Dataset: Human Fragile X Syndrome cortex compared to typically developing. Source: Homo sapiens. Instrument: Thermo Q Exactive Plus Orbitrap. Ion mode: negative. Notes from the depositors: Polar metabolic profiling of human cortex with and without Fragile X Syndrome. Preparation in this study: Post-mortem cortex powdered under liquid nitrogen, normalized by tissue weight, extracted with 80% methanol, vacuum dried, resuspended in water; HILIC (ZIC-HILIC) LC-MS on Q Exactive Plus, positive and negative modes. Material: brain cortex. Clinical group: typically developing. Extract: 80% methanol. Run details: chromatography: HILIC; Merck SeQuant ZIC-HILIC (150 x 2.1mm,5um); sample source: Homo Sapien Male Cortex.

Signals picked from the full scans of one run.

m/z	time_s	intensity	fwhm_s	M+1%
243.062	293	4.6e6	19	10
82.953	293	1.4e6	11	-
447.174	293	8.1e5	23	-
281.036	293	5.2e5	17	-
181.050	294	1.2e6	21	11
84.950	294	5.2e5	11	-
90.026	296	7.5e5	6	-
327.024	296	6.3e5	14	11
188.986	296	6.2e5	19	10
178.017	299	1.7e6	26	7
84.950	299	4.9e5	7	-
341.080	300	2.5e6	14	-
92.024	300	1.0e6	7	-
160.061	300	7.6e5	43	-
340.083	300	6.7e5	14	-
89.023	303	7.9e7	6	-
379.101	304	1.5e6	13	16
112.050	304	1.5e6	20	-
136.033	309	3.2e6	10	-
92.024	309	2.5e6	7	-
103.039	309	1.1e6	34	-
89.023	310	1.7e8	8	-
244.130	310	2.4e6	63	-
253.131	310	1.6e6	45	-
293.052	311	2.0e6	20	12
136.027	311	9.5e5	23	-
132.056	311	4.8e5	14	-
106.040	313	3.4e6	16	4
92.024	313	2.7e6	4	5
135.030	314	6.0e7	23	6
189.057	314	1.8e7	21	-
188.060	314	4.6e6	20	-
157.012	314	8.1e5	31	-
91.039	316	1.6e6	23	-
89.023	317	2.6e8	6	-
131.090	317	3.2e6	11	-
190.060	317	1.2e6	21	20
203.103	319	3.2e6	45	10
329.037	321	6.4e5	17	-
89.023	323	3.8e8	7	3
130.086	323	5.3e7	37	7
270.976	323	2.3e6	20	-
71.012	323	8.3e5	24	-
102.055	323	6.4e5	55	-
87.007	326	1.6e6	24	-
288.986	326	1.3e6	16	-
269.979	326	5.9e5	16	-
89.023	327	3.6e8	10	0
187.048	327	1.7e6	20	-
192.997	327	9.5e5	18	-
301.121	327	5.4e5	28	17
187.041	330	1.3e8	14	7
186.045	330	3.2e7	16	-
221.012	330	2.5e7	3	5
89.020	330	2.5e6	7	-
293.034	330	1.8e6	4	-
94.979	330	1.2e6	132	-
222.011	330	9.6e5	4	-
115.020	330	9.1e5	14	-
298.990	330	7.2e5	3	-
89.029	330	6.1e5	8	-
89.051	331	8.8e5	14	-
89.032	331	8.1e5	7	-
233.084	331	7.7e5	14	10
365.091	331	6.1e5	16	14
106.040	333	1.3e6	7	-
129.038	333	1.0e6	10	-
247.063	337	1.5e6	10	8
89.023	340	1.0e8	7	-
76.969	340	5.0e5	81	-
217.083	343	7.8e6	34	9
94.979	343	1.3e6	6	-
129.038	343	1.3e6	6	-
89.023	344	5.7e7	6	-
135.030	344	5.9e6	7	-
131.089	344	1.8e6	9	3
107.035	344	5.3e5	23	-
267.074	347	2.2e7	24	11
106.040	348	1.6e6	23	-
535.155	348	7.1e5	20	-
330.069	348	5.8e5	17	11
247.093	348	5.7e5	24	-
176.056	348	4.9e5	21	-
128.034	350	2.6e7	28	6
148.043	353	5.7e6	19	7
131.090	353	1.2e6	14	-
230.114	353	8.3e5	46	-
90.026	354	1.6e6	7	-
112.050	355	1.3e6	17	-
254.015	355	8.4e5	13	7
89.023	357	4.1e7	10	-
203.082	357	1.0e7	20	12
249.055	357	2.4e6	20	9
142.998	358	8.2e5	20	7
173.008	360	5.0e5	20	9
76.969	363	6.3e5	21	-
384.061	364	9.1e5	13	13
199.072	364	5.0e5	31	-
366.050	364	5.1e5	13	14
89.023	365	2.8e7	7	3
192.033	365	4.9e6	19	7
126.019	365	1.3e6	17	5
159.077	365	6.9e5	26	-
102.055	365	6.0e5	7	-
144.029	367	2.1e6	19	7
146.045	368	3.4e6	23	6
76.969	368	7.1e5	6	-
166.053	368	6.6e5	90	-
129.018	370	7.3e5	36	-
102.055	371	5.5e5	6	-
94.979	373	3.1e6	24	-
189.040	374	2.8e6	24	8
90.027	374	9.6e5	6	-
157.122	374	8.3e5	308	-
89.023	377	3.5e7	12	-
76.969	377	8.0e5	9	-
102.055	377	7.9e5	6	-
106.980	377	5.9e5	12	-
94.979	378	3.6e6	22	-
79.956	378	7.4e5	20	-
124.990	380	3.4e7	23	3
89.023	380	2.4e7	10	-
106.980	381	6.2e5	6	-
102.055	381	6.1e5	6	-
163.060	383	8.7e5	20	-
76.969	383	8.4e5	7	-
185.092	384	6.4e5	30	-
189.087	387	1.1e6	42	11
277.025	387	1.1e6	10	9
243.062	387	2.6e6	17	12
89.023	389	2.5e7	10	3
112.050	389	1.5e6	52	-
102.055	389	7.0e5	6	-
114.055	391	7.1e5	7	-
171.040	391	5.7e5	17	-
76.969	393	8.6e5	19	-
129.018	393	5.4e5	6	-
116.070	396	1.8e7	19	6
152.028	397	2.3e6	23	-
108.019	397	7.4e5	21	-
94.979	399	2.4e6	11	-
129.018	399	5.8e5	6	-
151.025	400	4.0e7	23	-
279.099	400	8.4e5	27	-
152.022	400	5.7e5	24	7
102.055	401	5.5e5	10	-
152.995	403	4.4e6	19	3
89.023	404	1.9e7	9	-
145.061	406	9.3e5	19	-
282.085	407	1.4e6	19	11
129.018	407	5.2e5	4	-
89.023	409	2.3e7	7	-
219.098	409	3.1e6	30	-
102.055	409	6.8e5	11	-
227.103	410	2.5e6	26	12
76.969	410	7.7e5	4	-
114.055	411	6.7e6	19	-
106.040	413	5.9e5	16	-
89.023	414	2.0e7	10	-
145.061	414	1.3e6	9	-
204.087	414	9.0e5	16	-
259.130	415	6.7e6	23	12
179.055	416	4.4e6	19	9
255.110	416	8.8e5	33	-
246.117	416	6.2e5	30	-
216.033	419	1.2e6	16	8
383.123	419	8.6e5	11	22
180.066	420	2.3e7	16	10
245.114	420	5.8e6	30	-
175.072	420	3.2e6	24	7
216.099	420	2.4e6	17	9
149.045	420	1.0e6	19	6
76.969	420	8.4e5	11	-
131.045	420	7.9e5	29	4
339.110	420	6.8e5	21	13
265.074	420	3.0e6	13	8
264.077	420	8.0e5	13	14
94.979	421	2.3e6	47	-
311.116	421	2.2e6	12	12
105.018	421	2.1e6	19	4
93.033	421	1.4e6	30	-
310.119	421	5.9e5	12	-
211.083	421	5.3e5	19	-
401.157	421	5.0e5	14	-
151.060	423	3.6e6	19	6
202.083	423	6.8e5	26	-
102.055	423	5.9e5	14	-
246.110	423	1.8e6	21	10
205.082	424	3.5e6	24	7
283.069	424	8.4e5	17	12
89.023	430	1.6e7	10	-
295.084	430	2.8e6	13	9
241.094	430	8.7e5	26	10
294.088	430	7.0e5	13	-
383.114	430	1.8e6	16	15
76.969	434	8.2e5	4	-
132.029	434	5.1e5	17	-
75.007	437	5.9e5	10	-
76.969	440	8.2e5	9	-
102.055	440	7.2e5	4	-
89.023	442	1.9e7	13	-
279.053	442	1.1e6	13	9
135.029	443	3.2e7	22	0
136.032	443	1.5e6	20	-
664.118	443	7.1e5	23	25
323.079	444	6.3e6	14	12
322.083	444	1.7e6	14	-
75.007	444	7.1e5	13	-
102.055	446	8.9e5	10	-
367.105	449	1.5e6	16	14
413.072	450	9.3e5	12	13
167.020	452	1.9e7	19	5
89.023	452	1.7e7	10	-
245.043	452	1.3e7	13	7
335.050	452	3.6e6	13	9
76.969	452	8.5e5	13	-
145.061	453	5.5e5	10	-
102.055	454	6.2e5	10	7
136.032	454	5.7e5	9	-
368.125	455	7.3e5	12	-
369.121	456	2.8e6	12	13
325.095	456	2.9e6	14	11
324.098	456	7.8e5	14	-
252.055	456	5.5e5	12	9
161.056	459	1.0e6	30	-
76.969	459	8.3e5	4	-
106.040	459	5.6e5	7	-
232.094	459	1.2e6	29	-
371.137	460	6.4e6	17	15
370.140	460	1.8e6	17	-
181.071	462	1.7e7	17	7
101.023	462	5.3e5	6	5
89.023	463	1.3e7	16	-
230.067	463	9.2e5	17	9
119.034	463	6.3e5	7	-
179.055	466	9.3e5	26	-
355.105	466	2.4e6	14	12
354.109	466	6.2e5	13	-
399.131	468	3.1e6	20	15
197.807	469	2.5e6	14	-
160.841	469	2.1e6	18	-
195.810	469	1.9e6	13	-
162.838	469	1.9e6	18	2
290.088	469	1.4e6	14	14
199.804	469	1.2e6	13	-
285.046	469	6.0e5	14	7
217.048	470	1.4e7	17	7
101.023	470	7.7e5	6	-
87.007	470	5.9e5	10	-
102.055	470	5.9e5	20	-
78.958	470	5.1e5	6	-
88.039	472	3.2e6	6	-
398.135	472	7.9e5	20	-
429.142	472	2.0e6	16	17
209.066	473	2.0e6	18	8
142.998	473	9.5e5	11	-
145.013	473	7.0e5	14	-
106.040	473	7.0e5	13	-
288.120	473	6.8e5	20	13
129.018	473	6.0e5	13	-
428.146	473	4.8e5	16	-
308.099	473	8.8e6	14	12
247.040	473	3.0e6	17	8
119.034	475	1.2e6	13	5
457.137	475	8.2e5	14	19
277.051	476	1.8e6	16	8
99.007	476	6.3e5	11	-
149.045	476	5.2e5	18	-
275.054	476	4.9e6	16	-
118.050	477	4.8e6	14	5
191.067	477	2.0e6	20	6
228.993	477	1.3e6	23	-
87.007	477	7.7e5	10	-
226.996	478	3.8e6	23	-
239.077	478	1.0e6	17	-
154.061	479	1.4e7	14	6
197.021	479	1.8e6	23	-
173.008	479	1.8e6	30	-
427.126	479	1.1e6	30	15
74.023	479	5.1e5	16	-
397.116	479	7.3e5	14	14
256.096	480	2.3e6	22	-
242.080	480	8.1e6	16	7
231.098	480	4.2e6	27	9
215.032	482	1.1e7	17	7
171.006	482	7.7e6	23	-
78.958	482	7.0e5	10	-
292.072	482	4.7e6	16	9
88.039	483	2.4e7	6	-
318.096	483	2.4e6	22	-
202.072	483	1.7e6	18	9
112.050	483	1.4e6	27	-
346.056	483	2.0e6	26	-
230.013	483	5.6e5	17	8
218.078	484	1.1e6	26	-
131.064	484	5.2e5	9	-
387.165	486	3.9e6	13	13
116.071	486	2.2e6	13	-
142.998	486	1.5e6	14	-
89.043	486	1.1e6	6	-
93.033	486	1.0e6	4	-
166.038	486	9.6e5	13	-
208.985	486	5.9e5	28	-
413.111	486	5.2e5	16	16
165.040	487	2.3e7	17	5
89.023	489	2.1e7	6	-
94.979	489	1.7e6	7	-
352.093	489	9.2e5	12	-
353.090	489	3.5e6	13	13
88.039	490	4.1e7	9	3
130.061	490	1.4e7	18	-
89.023	492	2.1e7	7	-
142.998	492	1.4e6	7	-
211.082	492	8.8e5	31	-
106.040	492	5.8e5	6	-
283.114	493	5.5e5	11	-
93.033	494	1.3e6	9	-
310.126	494	6.0e5	15	-
367.105	495	1.8e6	17	15
88.039	496	3.0e7	10	4
102.055	496	7.6e5	16	-
540.054	496	5.6e5	27	-
366.109	496	5.4e5	16	-
112.050	497	3.6e6	21	-
116.070	497	2.1e6	7	-
144.066	497	9.4e5	4	12
125.017	497	5.4e5	14	-
195.050	499	4.1e7	13	7
127.050	499	7.1e6	16	5
382.104	499	1.4e6	12	-
325.125	499	8.3e5	11	13
383.100	499	5.3e6	12	14
415.127	499	6.3e5	10	15
145.061	500	6.4e7	16	0
218.067	500	5.6e6	24	9
146.064	500	3.6e6	16	-
106.040	500	8.5e5	7	-
89.042	500	6.7e5	6	-
109.039	500	6.4e5	11	-
129.018	500	6.2e5	27	-
294.029	500	5.2e5	13	-
188.056	501	2.9e7	17	8
128.034	501	6.1e6	14	-
102.055	501	6.7e5	6	-
115.002	501	5.1e5	6	-
399.095	502	1.2e6	8	15
443.121	502	7.4e5	11	17
94.979	503	2.3e6	14	-
170.045	503	1.1e6	14	-
167.043	503	5.3e5	20	-
145.067	503	5.0e5	16	-
89.023	504	1.9e7	8	3
131.045	504	2.6e6	13	5
116.070	504	2.2e6	11	-
87.007	504	1.4e6	7	-
363.074	506	1.1e6	7	13
113.034	506	5.5e5	18	-
161.045	507	3.0e6	25	7
379.069	507	2.2e6	10	14
76.969	507	8.3e5	50	-
78.958	507	5.9e5	6	-
204.051	507	4.9e5	21	-
378.073	507	5.6e5	10	-
124.006	509	3.8e7	18	2
79.956	509	1.2e6	18	-
300.040	509	1.0e6	11	-
249.022	509	5.6e5	12	-
175.024	510	7.0e7	14	7
94.979	510	2.3e6	4	-
87.007	510	2.0e6	13	-
359.043	510	3.0e6	10	15
358.047	510	8.3e5	10	-
115.002	511	3.7e6	16	5
93.033	511	1.3e6	7	-
78.958	513	1.2e6	6	-
76.969	513	8.8e5	6	-
114.018	514	2.1e6	8	-
96.968	514	1.4e6	8	-
174.032	514	7.2e5	8	-
104.034	514	6.1e5	6	-
116.070	516	1.6e6	14	-
350.073	516	7.8e5	12	14
174.016	516	7.6e5	17	-
89.023	517	1.4e7	17	-
130.050	518	1.4e7	8	-
88.039	518	5.0e6	16	-
112.050	518	1.7e6	6	-
431.091	519	1.5e6	22	-
174.031	520	1.5e6	11	-
104.034	521	1.6e6	7	-
74.023	521	5.9e5	8	-
306.077	523	1.7e7	21	-
115.002	523	2.6e6	7	-
96.968	523	2.0e6	8	-
272.089	523	5.1e5	20	-
176.044	524	2.8e6	11	-
307.080	524	1.8e6	21	-
93.033	526	1.3e6	6	-
308.072	526	7.5e5	20	15
174.032	527	2.0e6	11	-
